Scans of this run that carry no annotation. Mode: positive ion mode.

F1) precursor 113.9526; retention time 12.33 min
Mz 90.948 Int 100 / Mz 91.950 Int 8 / Mz 100.942 Int 21 / Mz 108.955 Int 10

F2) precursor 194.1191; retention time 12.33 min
Mz 120.960 Int 8 / Mz 128.989 Int 10 / Mz 135.043 Int 10 / Mz 147.984 Int 9 / Mz 170.919 Int 11 / Mz 170.975 Int 18 / Mz 175.148 Int 15 / Mz 177.151 Int 11 / Mz 188.919 Int 17 / Mz 194.118 Int 100

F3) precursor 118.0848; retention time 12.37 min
Mz 76.935 Int 4 / Mz 94.945 Int 5 / Mz 106.023 Int 4 / Mz 118.085 Int 100

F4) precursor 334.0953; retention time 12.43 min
Mz 105.034 Int 9 / Mz 149.010 Int 3 / Mz 149.060 Int 100 / Mz 150.064 Int 14 / Mz 268.884 Int 3 / Mz 286.883 Int 3 / Mz 309.369 Int 3 / Mz 315.862 Int 3 / Mz 317.896 Int 3 / Mz 330.847 Int 3

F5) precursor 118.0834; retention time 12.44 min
Mz 94.945 Int 6 / Mz 97.014 Int 6 / Mz 104.940 Int 6 / Mz 105.052 Int 12 / Mz 112.954 Int 10 / Mz 113.961 Int 7 / Mz 118.087 Int 100

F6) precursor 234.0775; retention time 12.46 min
Mz 151.061 Int 30 / Mz 155.976 Int 44 / Mz 157.102 Int 23 / Mz 179.107 Int 29 / Mz 193.925 Int 32 / Mz 209.945 Int 36 / Mz 210.936 Int 28 / Mz 211.936 Int 100 / Mz 220.923 Int 26 / Mz 234.080 Int 36

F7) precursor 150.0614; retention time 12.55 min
Mz 88.017 Int 18 / Mz 95.083 Int 9 / Mz 105.034 Int 100 / Mz 106.005 Int 13 / Mz 106.046 Int 23 / Mz 107.037 Int 11 / Mz 128.018 Int 15 / Mz 132.001 Int 12 / Mz 138.010 Int 18 / Mz 150.064 Int 59

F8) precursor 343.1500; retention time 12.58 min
Mz 82.954 Int 3 / Mz 105.035 Int 33 / Mz 163.075 Int 100 / Mz 164.077 Int 14 / Mz 207.179 Int 3 / Mz 265.260 Int 3 / Mz 273.893 Int 4 / Mz 283.027 Int 3 / Mz 290.842 Int 3 / Mz 341.274 Int 4

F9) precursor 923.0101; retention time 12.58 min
Mz 247.933 Int 23 / Mz 319.934 Int 7 / Mz 321.930 Int 17 / Mz 451.954 Int 8 / Mz 565.961 Int 13 / Mz 657.966 Int 7 / Mz 677.979 Int 53 / Mz 789.990 Int 47 / Mz 790.997 Int 8 / Mz 923.014 Int 100

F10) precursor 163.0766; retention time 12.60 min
Mz 100.943 Int 4 / Mz 105.034 Int 37 / Mz 107.086 Int 4 / Mz 119.981 Int 4 / Mz 125.986 Int 3 / Mz 139.959 Int 6 / Mz 139.984 Int 7 / Mz 146.080 Int 3 / Mz 149.041 Int 5 / Mz 163.074 Int 100

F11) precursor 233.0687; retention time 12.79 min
Mz 105.032 Int 100 / Mz 149.011 Int 44 / Mz 171.933 Int 39 / Mz 196.998 Int 39 / Mz 198.952 Int 41 / Mz 209.059 Int 45 / Mz 211.938 Int 55 / Mz 215.027 Int 36 / Mz 215.068 Int 33 / Mz 216.032 Int 44

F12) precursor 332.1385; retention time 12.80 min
Mz 105.034 Int 11 / Mz 113.133 Int 2 / Mz 149.060 Int 100 / Mz 150.063 Int 10 / Mz 179.001 Int 2 / Mz 320.926 Int 3

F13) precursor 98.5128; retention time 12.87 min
Mz 87.005 Int 82 / Mz 96.010 Int 100

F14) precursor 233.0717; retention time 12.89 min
Mz 105.034 Int 100 / Mz 130.999 Int 15 / Mz 167.071 Int 14 / Mz 168.947 Int 14 / Mz 199.096 Int 15 / Mz 208.990 Int 20 / Mz 209.063 Int 33 / Mz 215.026 Int 83 / Mz 218.008 Int 14 / Mz 218.075 Int 17

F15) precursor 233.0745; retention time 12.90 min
Mz 103.027 Int 54 / Mz 158.927 Int 39 / Mz 163.073 Int 52 / Mz 176.947 Int 57 / Mz 176.974 Int 39 / Mz 197.010 Int 100 / Mz 209.060 Int 63 / Mz 215.019 Int 86 / Mz 225.942 Int 63 / Mz 226.889 Int 41

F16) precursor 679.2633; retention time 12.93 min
Mz 270.845 Int 15 / Mz 337.108 Int 88 / Mz 338.111 Int 22 / Mz 365.092 Int 33 / Mz 365.138 Int 100 / Mz 366.138 Int 28 / Mz 367.957 Int 12 / Mz 420.250 Int 11 / Mz 598.433 Int 16 / Mz 604.936 Int 10

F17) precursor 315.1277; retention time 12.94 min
Mz 105.033 Int 11 / Mz 149.060 Int 100 / Mz 150.063 Int 15 / Mz 151.067 Int 2

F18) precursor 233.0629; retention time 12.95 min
Mz 84.961 Int 33 / Mz 86.921 Int 43 / Mz 105.035 Int 83 / Mz 160.993 Int 37 / Mz 174.010 Int 86 / Mz 179.000 Int 100 / Mz 207.002 Int 40 / Mz 209.067 Int 75 / Mz 209.980 Int 78 / Mz 215.025 Int 40

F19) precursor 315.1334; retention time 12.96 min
Mz 105.034 Int 11 / Mz 149.060 Int 100 / Mz 150.062 Int 12

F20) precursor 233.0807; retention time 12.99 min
Mz 98.959 Int 8 / Mz 105.032 Int 21 / Mz 119.015 Int 7 / Mz 131.970 Int 13 / Mz 163.075 Int 7 / Mz 179.010 Int 6 / Mz 200.941 Int 9 / Mz 224.985 Int 7 / Mz 228.958 Int 16 / Mz 233.079 Int 100

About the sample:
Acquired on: maXis
Run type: pooled QC
Study: Danone fermentation study
Tags: fecal, fermentation, fermented foods
